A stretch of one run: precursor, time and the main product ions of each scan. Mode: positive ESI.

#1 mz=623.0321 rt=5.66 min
strong (>30%): 477.9851 540.0040 558.0155 623.0314
medium (5-30%): 393.9628 413.9707 415.9662 455.9828 475.9890 541.0078

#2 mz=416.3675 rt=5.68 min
strong (>30%): 132.0768 311.2834
medium (5-30%): 88.0453 114.0641 133.0799 312.2891 416.3662
weak (<5%): 150.0904 373.1743

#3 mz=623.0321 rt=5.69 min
strong (>30%): 477.9849 540.0042 623.0315
medium (5-30%): 393.9636 413.9704 415.9672 455.9824 475.9889 541.0067 558.0159

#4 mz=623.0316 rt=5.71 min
strong (>30%): 477.9853 540.0040 558.0143 623.0316
medium (5-30%): 393.9632 413.9702 415.9661 455.9831 475.9894 541.0052

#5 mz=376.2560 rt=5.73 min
strong (>30%): 119.0588 145.0771 159.0943
medium (5-30%): 86.0286 117.0428 120.0610 131.0604 146.0811 160.0973 358.1890

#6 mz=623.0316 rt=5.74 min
strong (>30%): 477.9854 540.0034 558.0149 623.0311
medium (5-30%): 331.9440 393.9637 413.9707 415.9663 455.9835 475.9890

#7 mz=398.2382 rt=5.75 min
strong (>30%): 398.2391
medium (5-30%): 396.1603
weak (<5%): 130.9815 340.3527

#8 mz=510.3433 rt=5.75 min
strong (>30%): 234.0535 311.2829
medium (5-30%): 235.0581 252.0632 312.2867 327.1271
weak (<5%): 256.2477

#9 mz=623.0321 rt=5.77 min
strong (>30%): 477.9851 540.0042 623.0317
medium (5-30%): 331.9445 393.9639 413.9720 415.9659 455.9824 475.9891 558.0148

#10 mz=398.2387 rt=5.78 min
strong (>30%): 398.2382
medium (5-30%): 130.9772 311.2800

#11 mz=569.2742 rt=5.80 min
strong (>30%): 569.2745
medium (5-30%): 211.0618 303.0772 349.0856 360.1514 389.1550 513.2135 552.2706
weak (<5%): 332.0766 358.1878

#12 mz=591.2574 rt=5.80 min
strong (>30%): 591.2567
medium (5-30%): 311.2798 501.2054 502.2057 589.4291
weak (<5%): 115.0106 284.1142 312.1113 589.2955 589.3849

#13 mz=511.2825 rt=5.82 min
strong (>30%): 234.0526
medium (5-30%): 207.1164 235.0570 252.0653 253.0675 256.2493 327.1278 511.2822
weak (<5%): 236.0534 328.1296

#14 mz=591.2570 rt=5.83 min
strong (>30%): 591.2562
medium (5-30%): 311.2820 589.3968
weak (<5%): 285.0988 312.1125

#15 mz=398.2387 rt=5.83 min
strong (>30%): 311.2848 398.2369
medium (5-30%): 131.0592 169.0832

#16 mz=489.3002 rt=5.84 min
strong (>30%): 165.0689 211.0608 487.3575
medium (5-30%): 91.0239 93.0396 119.0581 154.9943 195.0666 212.0635 489.2964

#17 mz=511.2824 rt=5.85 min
strong (>30%): 234.0521 252.0642
medium (5-30%): 207.1175 235.0584 236.0500 253.0712 299.1850 300.1938 327.1266 511.2790

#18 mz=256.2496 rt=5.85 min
strong (>30%): 256.2487
medium (5-30%): 88.0446 102.0629
weak (<5%): 116.0785 130.0946 130.9750 144.1131 158.1324 167.0018 183.0374

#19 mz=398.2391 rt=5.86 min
strong (>30%): 311.2832 398.2393
medium (5-30%): 120.0517 396.1667

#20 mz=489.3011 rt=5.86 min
strong (>30%): 165.0690 211.0607 487.3573
medium (5-30%): 93.0394 119.0586 154.9918 195.0649 212.0652 305.1474 379.1610

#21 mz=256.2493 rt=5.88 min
strong (>30%): 256.2490
medium (5-30%): 88.0444 102.0627 116.0790
weak (<5%): 71.0524 74.0256 144.1140 158.1317 186.1646 200.1830

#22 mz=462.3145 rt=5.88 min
strong (>30%): 462.3139
medium (5-30%): 350.1854
weak (<5%): 207.0141 223.0453 225.0238 299.0482 300.0543 351.1872 352.1966 460.3083

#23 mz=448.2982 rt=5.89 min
strong (>30%): 448.2981
medium (5-30%): 336.1694
weak (<5%): 338.1852 445.2914 445.3335

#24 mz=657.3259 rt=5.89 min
strong (>30%): 657.3250
medium (5-30%): 105.0050 211.0621 640.3233
weak (<5%): 106.0098 154.9940 283.2506 482.4178 601.2604 655.3921

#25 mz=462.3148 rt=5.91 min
strong (>30%): 462.3141
medium (5-30%): 350.1848
weak (<5%): 220.0415 238.0561 333.1581 351.1870 352.2053 460.2932 460.3379

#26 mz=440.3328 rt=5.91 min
strong (>30%): 152.0476 180.0454
medium (5-30%): 109.0363 136.0503 137.0345 153.0517 154.0632 181.0298 182.0620 438.1913

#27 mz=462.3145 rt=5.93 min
strong (>30%): 462.3148
medium (5-30%): 350.1851
weak (<5%): 220.0391 238.0551 333.1591 351.1873 352.2002

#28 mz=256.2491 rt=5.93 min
strong (>30%): 256.2489
medium (5-30%): 88.0446 102.0622 130.0969 229.0403
weak (<5%): 116.0800

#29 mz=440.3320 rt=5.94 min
strong (>30%): 152.0475 180.0454
medium (5-30%): 109.0363 137.0364 153.0320 153.0517 154.0630 181.0300 182.0613 437.1874

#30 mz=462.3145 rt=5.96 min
strong (>30%): 462.3141
medium (5-30%): 350.1850
weak (<5%): 238.0547 333.1547 351.1891 352.1974

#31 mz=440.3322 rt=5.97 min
strong (>30%): 152.0477 180.0455
medium (5-30%): 109.0362 153.0325 153.0493 154.0640 181.0290 181.0464 182.0606 438.1916

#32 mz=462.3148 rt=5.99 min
strong (>30%): 462.3141
medium (5-30%): 350.1838
weak (<5%): 238.0542 333.1566 351.1869 352.2003 459.3035

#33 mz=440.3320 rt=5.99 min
strong (>30%): 152.0470 180.0451 181.0289
medium (5-30%): 109.0369 137.0362 153.0323 153.0508 154.0624 182.0595 311.2817

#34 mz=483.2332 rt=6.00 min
strong (>30%): 142.9147 483.2330
weak (<5%): 105.0052 144.9122 160.9245 169.0277 329.2356

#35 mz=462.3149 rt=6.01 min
strong (>30%): 462.3145
medium (5-30%): 350.1848
weak (<5%): 171.1172 238.0502 333.1568 351.1891 352.1998 459.3001 459.3498 460.3064

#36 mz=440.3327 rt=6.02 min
strong (>30%): 152.0476 180.0450
medium (5-30%): 109.0364 137.0353 153.0326 153.0507 154.0638 181.0292 182.0608 311.2835

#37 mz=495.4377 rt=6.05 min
strong (>30%): 105.0046 495.4388
medium (5-30%): 97.0711 106.0070 109.0749 123.0912 137.1080 197.1698 209.0472 493.3147

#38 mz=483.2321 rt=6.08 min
strong (>30%): 142.9146 483.2303
medium (5-30%): 160.9281
weak (<5%): 192.0801 196.0100 228.2165 329.2262 480.2269 481.2766 481.3500

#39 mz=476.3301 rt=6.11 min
strong (>30%): 476.3296
medium (5-30%): 350.1847 364.2011
weak (<5%): 229.1375 351.1938 366.2204

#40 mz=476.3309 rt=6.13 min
strong (>30%): 476.3304
medium (5-30%): 364.2052
weak (<5%): 307.0946 350.1873 473.3648 474.3637

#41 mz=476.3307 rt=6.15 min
strong (>30%): 476.3316
medium (5-30%): 364.2000
weak (<5%): 70.0313 251.0311 350.1823 363.1598 365.2089 473.2929 474.2852

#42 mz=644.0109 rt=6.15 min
strong (>30%): 283.2498 284.2548 641.4064
medium (5-30%): 255.2180 311.2830 640.3969 640.5878 641.5888 642.4137 644.0075

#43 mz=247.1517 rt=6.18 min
strong (>30%): 124.0607
medium (5-30%): 107.0342 120.0545 125.0623 148.0650 154.0488 165.0918
weak (<5%): 83.0299

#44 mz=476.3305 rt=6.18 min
strong (>30%): 476.3305
medium (5-30%): 350.1844 433.2099 473.3379 474.3011
weak (<5%): 123.0195 251.0338 364.2051 365.2110

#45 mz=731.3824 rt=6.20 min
strong (>30%): 731.3825
medium (5-30%): 520.2994 714.3787
weak (<5%): 194.9834 195.0643 211.0614 521.3044 675.3212 676.3214 715.3814

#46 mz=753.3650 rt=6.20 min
strong (>30%): 753.3643
weak (<5%): 558.2756 559.2831

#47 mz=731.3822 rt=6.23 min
strong (>30%): 731.3832
medium (5-30%): 520.2982 714.3813
weak (<5%): 194.9836 211.0613 521.2994 675.3152 676.3251 715.3795 716.3881

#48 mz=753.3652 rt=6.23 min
strong (>30%): 753.3657
weak (<5%): 198.9589 558.2792

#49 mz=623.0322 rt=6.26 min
strong (>30%): 477.9854 540.0040 558.0153 623.0320
medium (5-30%): 331.9437 393.9637 413.9709 415.9660 455.9840 475.9903

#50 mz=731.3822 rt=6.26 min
strong (>30%): 731.3812
medium (5-30%): 194.9834 520.2997 714.3816
weak (<5%): 176.9705 341.2552 521.3041 561.4450 675.3218 715.3826

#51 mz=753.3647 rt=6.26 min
strong (>30%): 753.3635
weak (<5%): 198.9545 437.1846 495.4399 558.2778

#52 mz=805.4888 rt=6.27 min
strong (>30%): 283.0064
medium (5-30%): 284.0087 523.4698 524.4717 805.4855

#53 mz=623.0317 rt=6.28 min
strong (>30%): 477.9854 540.0040 558.0161 623.0319
medium (5-30%): 331.9439 393.9631 413.9707 415.9673 455.9825 475.9906

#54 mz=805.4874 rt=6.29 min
strong (>30%): 283.0061
medium (5-30%): 284.0103 523.4700 524.4715 805.4882
weak (<5%): 545.4504

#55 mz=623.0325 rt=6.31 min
strong (>30%): 477.9855 540.0039 623.0323
medium (5-30%): 331.9450 393.9643 413.9713 415.9670 455.9821 475.9907 558.0149

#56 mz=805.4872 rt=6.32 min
strong (>30%): 283.0065
medium (5-30%): 284.0094 523.4692 524.4712 805.4880

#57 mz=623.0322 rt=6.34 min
strong (>30%): 477.9847 540.0032 558.0143 623.0318
medium (5-30%): 331.9437 393.9636 413.9698 415.9663 455.9833 475.9893

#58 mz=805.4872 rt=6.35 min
strong (>30%): 283.0058
medium (5-30%): 284.0082 523.4695 524.4731 805.4874
weak (<5%): 545.4520

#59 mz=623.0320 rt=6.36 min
strong (>30%): 477.9850 540.0037 558.0143 623.0310
medium (5-30%): 331.9433 393.9633 415.9657 455.9816 475.9905 541.0056

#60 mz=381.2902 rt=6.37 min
strong (>30%): 379.3138
medium (5-30%): 253.1650 267.1852 381.2885

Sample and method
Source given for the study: Skin microbe isolates
Mass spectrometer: impact HD
Study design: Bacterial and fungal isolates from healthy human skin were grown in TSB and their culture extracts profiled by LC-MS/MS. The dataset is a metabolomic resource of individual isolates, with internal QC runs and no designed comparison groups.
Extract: SPE HLB, 100% MeOH elution
Medium: TSB
Material: culture extract of skin isolate
Setting: human skin isolate
Title: Human Skin Microbiome Isolates
Accession: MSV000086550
